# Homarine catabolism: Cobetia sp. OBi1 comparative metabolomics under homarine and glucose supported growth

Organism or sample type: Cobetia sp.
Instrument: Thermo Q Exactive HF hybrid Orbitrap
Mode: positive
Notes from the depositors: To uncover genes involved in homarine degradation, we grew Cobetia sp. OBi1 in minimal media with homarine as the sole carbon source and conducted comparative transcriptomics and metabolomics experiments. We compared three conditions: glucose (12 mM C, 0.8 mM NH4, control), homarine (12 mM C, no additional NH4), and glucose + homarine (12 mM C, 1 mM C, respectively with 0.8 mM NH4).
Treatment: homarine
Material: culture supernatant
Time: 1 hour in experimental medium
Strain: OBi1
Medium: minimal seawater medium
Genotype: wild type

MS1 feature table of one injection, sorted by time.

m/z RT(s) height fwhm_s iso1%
64.017 1101 2.2e5 29 -
211.170 1101 2.1e4 159 -
213.160 1101 1.9e4 62 -
85.052 1102 2.5e4 20 -
107.061 1102 2.2e4 29 -
120.056 1103 3.5e4 12 -
148.112 1103 2.3e4 75 -
124.087 1104 1.7e5 19 -
221.017 1104 4.2e4 321 -
197.972 1104 1.9e4 28 -
336.123 1104 1.9e4 23 -
95.050 1105 1.1e5 27 -
203.007 1105 2.8e4 14 -
96.045 1106 1.3e5 19 -
151.036 1106 2.5e4 218 -
118.087 1107 1.5e5 43 -
165.051 1107 2.2e4 15 -
84.081 1107 2.1e4 47 -
144.081 1107 1.9e4 18 -
100.076 1108 2.0e5 25 -
183.010 1109 2.1e4 30 -
157.134 1112 2.0e4 92 -
98.995 1113 2.2e4 44 -
179.064 1113 1.9e4 5 -
84.045 1114 1.9e4 66 -
415.212 1115 2.2e4 49 -
135.077 1115 2.0e4 106 -
222.058 1115 1.9e4 11 -
124.087 1116 1.6e5 151 10
170.118 1116 2.0e4 15 -
188.948 1117 2.2e4 68 -
95.050 1118 1.1e5 9 -
115.965 1118 2.2e4 35 -
284.928 1118 2.0e4 40 -
145.097 1120 2.2e4 18 -
180.110 1121 2.3e4 94 -
183.029 1122 1.0e5 349 -
314.998 1122 2.9e4 130 -
211.170 1122 1.9e4 26 -
259.964 1122 1.9e4 9 -
